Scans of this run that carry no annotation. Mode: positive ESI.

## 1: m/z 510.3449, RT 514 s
163.0699 | 218 / 226.9632 | 227 / 235.1312 | 162 / 257.2416 | 144 / 307.1503 | 167 / 336.2400 | 167 / 385.2447 | 139 / 430.3056 | 190 / 468.3472 | 157 / 487.3415 | 190 / 499.3212 | 130 / 507.4259 | 194 / 508.3678 | 208 / 510.3470 | 1000

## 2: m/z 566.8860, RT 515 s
152.8084 | 287 / 158.9602 | 294 / 226.9496 | 853 / 247.0966 | 245 / 274.8308 | 392 / 285.2418 | 252 / 347.1071 | 329 / 362.9274 | 1000 / 428.9029 | 266 / 430.9117 | 1000 / 467.8561 | 434 / 564.4664 | 252 / 564.6035 | 385 / 565.3749 | 245

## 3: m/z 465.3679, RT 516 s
353.2561 | 315 / 362.9126 | 207 / 389.1217 | 324 / 390.1274 | 351 / 393.3616 | 243 / 397.2237 | 81 / 405.1848 | 369 / 462.3235 | 261 / 463.3447 | 324 / 465.3696 | 1000

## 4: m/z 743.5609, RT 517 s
200.9514 | 459 / 231.2016 | 206 / 243.1704 | 206 / 244.1739 | 211 / 248.0707 | 211 / 305.2452 | 191 / 309.1628 | 273 / 404.1720 | 201 / 408.3159 | 278 / 463.3042 | 201 / 572.3672 | 237 / 736.5103 | 211 / 741.4229 | 206 / 743.5649 | 1000

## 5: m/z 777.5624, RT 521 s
182.9549 | 141 / 226.9057 | 208 / 226.9472 | 177 / 277.2077 | 204 / 372.2145 | 173 / 497.2763 | 177 / 507.3504 | 188 / 664.7939 | 153 / 755.8848 | 145 / 763.6530 | 145 / 773.7346 | 212 / 774.5928 | 220 / 775.5217 | 157 / 777.5676 | 1000

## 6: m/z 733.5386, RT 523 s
158.9645 | 231 / 225.1439 | 139 / 362.9355 | 142 / 368.1945 | 127 / 430.9242 | 241 / 634.8884 | 185 / 663.4006 | 142 / 696.1945 | 173 / 709.0458 | 176 / 711.4274 | 154 / 711.7991 | 133 / 714.2119 | 228 / 729.4980 | 164 / 733.5393 | 1000

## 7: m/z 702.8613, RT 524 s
109.1353 | 191 / 158.9611 | 626 / 185.8689 | 278 / 226.9516 | 596 / 299.3141 | 187 / 312.3378 | 183 / 362.9267 | 274 / 430.9123 | 1000 / 431.9034 | 270 / 434.1578 | 191 / 566.8955 | 278 / 634.0560 | 235 / 678.0649 | 244 / 683.4447 | 244

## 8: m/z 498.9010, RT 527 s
92.8991 | 112 / 132.9254 | 118 / 158.9657 | 127 / 168.0639 | 161 / 226.9524 | 1000 / 253.8186 | 112 / 294.9469 | 219 / 295.2447 | 130 / 331.2228 | 150 / 362.9212 | 176 / 377.9128 | 133 / 430.9210 | 121 / 496.3066 | 112 / 497.3662 | 257

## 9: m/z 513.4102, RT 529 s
226.9572 | 55 / 242.9237 | 36 / 250.8778 | 31 / 350.8250 | 28 / 379.9112 | 31 / 441.0565 | 28 / 443.0317 | 28 / 476.8881 | 32 / 482.4720 | 29 / 488.0005 | 37 / 510.3440 | 30 / 510.3772 | 32 / 510.8497 | 52 / 513.4120 | 1000

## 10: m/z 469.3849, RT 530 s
166.0904 | 206 / 200.9485 | 89 / 270.0117 | 92 / 412.4362 | 152 / 425.3611 | 136 / 446.1287 | 102 / 464.9890 | 79 / 466.3075 | 162 / 466.3818 | 102 / 466.4838 | 92 / 466.8363 | 127 / 467.3181 | 111 / 467.6710 | 92 / 469.3864 | 1000

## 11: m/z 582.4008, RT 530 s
80.0910 | 76 / 214.1509 | 97 / 226.9565 | 74 / 272.1909 | 77 / 306.9025 | 94 / 363.8420 | 68 / 367.1486 | 74 / 379.9268 | 66 / 447.9214 | 66 / 505.3296 | 74 / 564.1353 | 99 / 580.3512 | 66 / 580.4962 | 68 / 582.3987 | 1000

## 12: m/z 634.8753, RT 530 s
90.9734 | 167 / 226.9505 | 530 / 264.9338 | 205 / 296.9394 | 205 / 362.9268 | 1000 / 371.1753 | 197 / 430.9114 | 915 / 433.2140 | 188 / 498.9059 | 184 / 499.3877 | 188 / 557.4426 | 171 / 566.8957 | 244 / 590.0141 | 175 / 633.3643 | 179

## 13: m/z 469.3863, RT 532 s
268.7971 | 127 / 323.1590 | 137 / 407.4766 | 74 / 427.2855 | 114 / 428.3064 | 70 / 461.1442 | 104 / 467.3755 | 127 / 467.8067 | 157 / 469.3869 | 1000

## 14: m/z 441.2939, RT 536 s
198.1592 | 165 / 211.0889 | 185 / 215.8930 | 165 / 226.9383 | 146 / 242.7666 | 135 / 270.1487 | 161 / 373.2138 | 108 / 398.1678 | 123 / 438.4969 | 223 / 439.1354 | 123 / 439.2355 | 92 / 439.3231 | 112 / 439.5067 | 242 / 441.2955 | 1000

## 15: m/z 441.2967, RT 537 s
105.0307 | 156 / 130.1541 | 156 / 158.9659 | 174 / 226.9549 | 149 / 306.8887 | 108 / 329.2151 | 125 / 371.1588 | 139 / 406.7449 | 163 / 438.2607 | 153 / 438.5149 | 243 / 439.2780 | 118 / 439.3113 | 139 / 439.4782 | 118 / 441.2953 | 1000

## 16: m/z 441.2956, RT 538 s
118.9746 | 111 / 175.9938 | 96 / 212.2447 | 73 / 213.1940 | 56 / 215.2477 | 64 / 228.9044 | 61 / 267.8349 | 57 / 327.2177 | 56 / 419.4140 | 75 / 431.9174 | 56 / 438.4883 | 134 / 439.2948 | 54 / 439.5076 | 106 / 441.3013 | 1000

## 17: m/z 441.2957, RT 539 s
209.1878 | 115 / 226.2529 | 93 / 228.8439 | 87 / 242.9344 | 167 / 315.1580 | 115 / 320.7938 | 124 / 329.2473 | 105 / 341.8099 | 158 / 371.1484 | 124 / 406.3673 | 96 / 438.4771 | 105 / 439.3235 | 84 / 439.4862 | 93 / 441.2954 | 1000

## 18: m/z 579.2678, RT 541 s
132.0205 | 106 / 142.9416 | 278 / 164.9207 | 1000 / 166.9126 | 120 / 210.9260 | 216 / 214.1541 | 148 / 296.3091 | 111 / 308.2921 | 132 / 313.1829 | 101 / 511.2752 | 125 / 573.0725 | 111 / 575.4334 | 129 / 575.7151 | 120 / 577.4630 | 167

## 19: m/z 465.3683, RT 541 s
189.0984 | 132 / 225.9959 | 30 / 232.7478 | 73 / 276.7547 | 81 / 298.7672 | 108 / 418.8030 | 108 / 418.9618 | 40 / 460.1183 | 22 / 462.3881 | 113 / 463.2359 | 124 / 463.2916 | 70 / 463.3347 | 100 / 463.3687 | 70 / 465.3695 | 1000

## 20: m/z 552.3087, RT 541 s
142.9385 | 768 / 144.9458 | 98 / 147.1104 | 98 / 160.9496 | 81 / 220.1577 | 83 / 295.2240 | 88 / 511.2836 | 1000 / 511.3358 | 141 / 512.2850 | 510 / 517.3058 | 84 / 529.2952 | 100 / 548.6485 | 91 / 549.4595 | 197 / 550.4448 | 114

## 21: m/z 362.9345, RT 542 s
111.0820 | 219 / 158.9630 | 676 / 159.9784 | 319 / 209.0789 | 152 / 226.9497 | 1000 / 227.2335 | 76 / 227.7829 | 86 / 227.9530 | 200 / 235.2659 | 62 / 237.1011 | 209 / 293.2135 | 171 / 359.4334 | 52 / 361.2318 | 205 / 361.3263 | 105

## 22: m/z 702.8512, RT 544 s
90.9793 | 210 / 158.9641 | 445 / 226.9522 | 383 / 362.9320 | 321 / 430.9108 | 1000 / 432.9155 | 145 / 498.8993 | 417 / 498.9486 | 172 / 499.9018 | 172 / 545.2931 | 155 / 564.4912 | 152 / 566.8824 | 279 / 567.9150 | 217 / 699.8344 | 155

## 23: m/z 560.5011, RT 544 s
143.8673 | 282 / 226.9516 | 333 / 249.1287 | 299 / 255.2285 | 299 / 310.6945 | 479 / 423.1730 | 367 / 473.3058 | 291 / 507.2564 | 419 / 520.3983 | 291 / 557.4059 | 470 / 557.8810 | 385 / 558.4734 | 385 / 558.5534 | 350 / 560.5051 | 1000

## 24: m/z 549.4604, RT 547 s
77.0743 | 279 / 105.0677 | 204 / 121.1010 | 219 / 133.0954 | 259 / 142.9382 | 209 / 170.8649 | 219 / 189.1590 | 194 / 472.7132 | 224 / 511.2823 | 677 / 513.2768 | 204 / 546.3585 | 219 / 547.3401 | 219 / 547.4354 | 657 / 549.4675 | 1000

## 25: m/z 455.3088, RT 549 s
103.9587 | 186 / 190.9754 | 126 / 200.9490 | 119 / 226.9574 | 206 / 229.8483 | 142 / 318.8691 | 221 / 332.8406 | 178 / 413.2796 | 182 / 415.2878 | 162 / 453.1780 | 130 / 453.3644 | 130 / 453.3941 | 123 / 453.5275 | 202 / 455.3115 | 1000

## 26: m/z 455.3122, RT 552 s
144.9797 | 92 / 201.1255 | 57 / 208.0819 | 65 / 226.9499 | 212 / 301.2674 | 90 / 320.8701 | 66 / 343.9969 | 61 / 382.6643 | 61 / 415.3127 | 72 / 430.9308 | 59 / 452.5165 | 135 / 453.3041 | 97 / 453.5294 | 109 / 455.3146 | 1000

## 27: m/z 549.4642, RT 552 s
119.0814 | 196 / 237.2150 | 182 / 246.1911 | 287 / 326.8911 | 177 / 374.3547 | 187 / 479.8676 | 187 / 540.4341 | 196 / 546.0751 | 206 / 546.4658 | 182 / 547.4008 | 187 / 547.4340 | 311 / 547.6063 | 201 / 547.8486 | 196 / 549.4717 | 1000

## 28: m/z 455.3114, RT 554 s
183.8286 | 87 / 221.8589 | 94 / 277.2183 | 99 / 280.9355 | 111 / 301.1317 | 90 / 385.1705 | 130 / 388.8471 | 104 / 413.2655 | 87 / 414.2588 | 134 / 422.9021 | 87 / 447.4500 | 87 / 452.5160 | 99 / 453.3235 | 87 / 455.3144 | 1000

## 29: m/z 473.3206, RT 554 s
150.0125 | 215 / 158.9961 | 174 / 159.9965 | 182 / 161.0076 | 227 / 164.9945 | 186 / 200.0635 | 186 / 200.9458 | 178 / 202.0646 | 215 / 203.0475 | 178 / 267.1177 | 231 / 402.9286 | 198 / 408.1349 | 170 / 471.3375 | 320 / 473.3195 | 1000

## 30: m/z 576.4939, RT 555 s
200.0605 | 126 / 212.8710 | 156 / 216.0685 | 130 / 226.9538 | 324 / 237.2260 | 153 / 256.9954 | 153 / 323.3330 | 137 / 399.1930 | 137 / 416.1911 | 187 / 532.0018 | 202 / 573.4469 | 489 / 574.4641 | 126 / 574.7303 | 183 / 576.4919 | 1000

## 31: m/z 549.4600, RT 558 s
111.0104 | 168 / 142.9374 | 186 / 149.1328 | 177 / 270.2831 | 182 / 277.2057 | 382 / 312.2462 | 191 / 348.9821 | 177 / 413.1276 | 186 / 511.2839 | 304 / 540.2514 | 368 / 546.3611 | 177 / 547.2920 | 214 / 547.4124 | 377 / 549.4656 | 1000

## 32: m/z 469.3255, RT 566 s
121.0571 | 133 / 200.9547 | 142 / 226.9487 | 179 / 265.9625 | 170 / 276.9804 | 115 / 380.3197 | 183 / 403.3291 | 147 / 427.9977 | 110 / 466.3862 | 197 / 467.3108 | 142 / 467.3796 | 252 / 467.5561 | 119 / 467.7885 | 275 / 469.3232 | 1000

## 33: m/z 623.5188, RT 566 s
217.0830 | 187 / 237.2272 | 283 / 251.1688 | 207 / 311.2881 | 217 / 340.3080 | 232 / 352.8909 | 222 / 433.9644 | 192 / 488.8745 | 197 / 491.0496 | 207 / 620.3510 | 222 / 620.4239 | 232 / 620.5939 | 232 / 621.5440 | 429 / 623.5261 | 1000

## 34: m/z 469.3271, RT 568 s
200.8586 | 307 / 226.9455 | 189 / 247.2285 | 47 / 265.9623 | 220 / 322.1291 | 339 / 348.6928 | 315 / 363.2128 | 299 / 401.1891 | 370 / 425.3127 | 299 / 466.3471 | 87 / 466.5276 | 157 / 467.3706 | 213 / 467.5255 | 268 / 469.3268 | 1000

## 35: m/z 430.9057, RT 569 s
105.0143 | 84 / 158.9597 | 102 / 226.9501 | 1000 / 227.9506 | 93 / 231.1379 | 95 / 261.1859 | 88 / 294.9393 | 72 / 311.2798 | 98 / 353.8772 | 81 / 362.9330 | 274 / 367.0493 | 112 / 428.2969 | 81 / 429.2613 | 79 / 429.3147 | 84

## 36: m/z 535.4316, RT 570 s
139.1108 | 466 / 158.2039 | 616 / 226.9471 | 1000 / 273.1702 | 616 / 430.9082 | 466 / 470.3475 | 466 / 504.1087 | 507 / 531.9840 | 616 / 532.3552 | 808 / 532.3895 | 630 / 532.9531 | 507 / 533.3345 | 643 / 533.4088 | 643 / 533.4724 | 616

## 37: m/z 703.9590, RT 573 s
158.9642 | 188 / 168.1463 | 101 / 226.9495 | 262 / 230.9354 | 97 / 362.9246 | 319 / 430.9117 | 604 / 431.9165 | 106 / 498.9059 | 305 / 566.8884 | 408 / 669.4618 | 1000 / 669.9679 | 630 / 670.4664 | 431 / 670.8442 | 114 / 701.5234 | 173

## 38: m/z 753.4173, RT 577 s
225.1564 | 427 / 325.8734 | 364 / 336.0694 | 371 / 532.3901 | 329 / 669.9815 | 329 / 685.4357 | 1000 / 686.4504 | 441 / 709.3813 | 790 / 710.3804 | 706 / 711.3594 | 461 / 711.3766 | 448 / 748.8682 | 385 / 750.2086 | 434 / 751.2502 | 427

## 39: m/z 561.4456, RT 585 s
109.1019 | 243 / 219.0570 | 216 / 281.2976 | 179 / 283.2682 | 170 / 310.3110 | 216 / 450.1433 | 156 / 496.4158 | 211 / 496.8106 | 202 / 509.0177 | 197 / 517.2411 | 261 / 556.9296 | 220 / 559.3757 | 491 / 559.5155 | 495 / 561.4462 | 1000

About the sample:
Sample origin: Homo sapiens
Instrument: maXis
Preparation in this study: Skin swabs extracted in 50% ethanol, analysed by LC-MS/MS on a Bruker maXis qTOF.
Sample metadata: time: day 7; material: facial skin swab
Project: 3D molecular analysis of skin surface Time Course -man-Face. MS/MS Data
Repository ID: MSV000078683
